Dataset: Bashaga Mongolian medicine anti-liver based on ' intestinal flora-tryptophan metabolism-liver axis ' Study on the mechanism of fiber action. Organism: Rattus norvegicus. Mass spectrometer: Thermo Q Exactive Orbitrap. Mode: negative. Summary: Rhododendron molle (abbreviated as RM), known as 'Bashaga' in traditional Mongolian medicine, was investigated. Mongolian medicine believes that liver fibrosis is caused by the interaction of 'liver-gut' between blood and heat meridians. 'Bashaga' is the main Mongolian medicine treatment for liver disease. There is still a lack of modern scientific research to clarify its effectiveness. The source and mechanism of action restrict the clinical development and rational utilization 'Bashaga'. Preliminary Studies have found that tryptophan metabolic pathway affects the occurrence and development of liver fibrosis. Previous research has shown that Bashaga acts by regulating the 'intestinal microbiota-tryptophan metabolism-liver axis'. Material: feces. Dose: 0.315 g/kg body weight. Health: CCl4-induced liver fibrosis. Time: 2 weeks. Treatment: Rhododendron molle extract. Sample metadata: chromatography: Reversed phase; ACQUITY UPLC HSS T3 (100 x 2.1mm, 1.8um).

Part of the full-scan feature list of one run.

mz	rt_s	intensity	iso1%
483.3074	286	1.5e5	-
644.1978	286	1.2e5	-
381.1737	286	1.1e5	-
335.2225	286	1.1e5	-
527.3581	286	9.4e4	-
211.1331	288	5.3e5	-
588.3149	288	4.5e5	-
369.0906	288	4.4e5	-
675.3058	288	4.4e5	45
279.6138	288	3.6e5	34
329.0689	288	3.4e5	-
359.2800	288	3.4e5	24
476.3373	288	3.1e5	-
393.2644	288	2.9e5	-
167.1429	288	2.7e5	-
511.2725	288	2.7e5	-
571.3247	288	2.5e5	-
631.3483	288	2.3e5	48
821.3010	288	2.1e5	-
354.0090	288	1.5e5	-
652.2761	288	1.4e5	-
826.2926	288	1.3e5	-
406.1902	288	1.2e5	-
395.2070	288	9.7e4	-
467.2103	288	9.5e4	-
354.2367	288	7.8e4	-
371.1530	288	6.3e4	-
473.2905	290	4.9e5	-
272.0562	290	4.7e5	-
299.1860	290	4.2e5	-
567.2236	290	3.3e5	30
526.2473	290	3.1e5	-
526.3204	290	2.2e5	-
399.2372	290	1.9e5	-
394.2439	290	1.8e5	-
375.2171	290	1.0e5	-
549.2522	290	9.3e4	-
510.3147	290	7.4e4	-
333.1706	290	7.3e4	-
520.3636	292	3.3e5	29
325.2015	292	2.8e5	-
791.2903	292	2.2e5	-
539.2286	292	2.1e5	-
506.3195	292	1.2e5	-
286.6219	292	9.8e4	-
559.3478	292	8.6e4	-
593.3334	292	8.2e4	-
417.2297	292	7.9e4	-
535.2726	292	7.8e4	-
252.7773	292	5.5e4	-
551.1937	292	5.3e4	-
815.5668	294	5.3e5	54
539.3034	294	2.9e5	24
287.0920	294	2.0e5	-
361.2023	294	1.4e5	-
515.3205	294	6.6e4	-
501.2855	297	5.6e5	29
580.3122	297	2.1e5	-
369.1372	297	1.3e5	-
391.2489	297	1.3e5	-
349.1684	297	1.1e5	-
257.8188	297	9.2e4	-
387.2193	297	8.8e4	-
181.0707	297	6.6e4	-
415.2334	297	6.3e4	-
394.2311	297	4.3e4	-
293.1392	299	3.5e5	-
471.2419	299	2.6e5	-
443.2565	299	1.9e5	-
547.3273	299	1.7e5	-
470.2753	299	1.7e5	-
492.2578	299	1.4e5	-
337.2018	299	1.4e5	-
279.1598	299	1.1e5	-
188.1104	299	9.4e4	-
280.6219	299	7.7e4	-
431.2801	299	6.5e4	-
813.5509	299	6.0e4	-
363.2540	299	5.1e4	-
633.3635	301	4.1e5	42
683.2474	301	2.3e5	-
228.1598	301	2.1e5	-
429.2641	301	1.5e5	-
279.7964	301	1.4e5	-
440.2104	301	1.2e5	-
257.1754	301	9.6e4	-
633.2935	301	8.5e4	-
381.2643	301	6.7e4	-
411.2382	301	6.0e4	-
537.2516	301	5.8e4	-
467.3008	301	5.5e4	-
160.0240	301	4.6e4	-
351.2174	303	4.2e5	20
253.1441	303	3.5e5	-
245.8943	303	3.4e5	-
571.3255	303	3.4e5	25
551.3035	303	3.4e5	21
323.1531	303	3.3e5	-
285.2068	303	3.1e5	-
588.3146	303	2.8e5	30
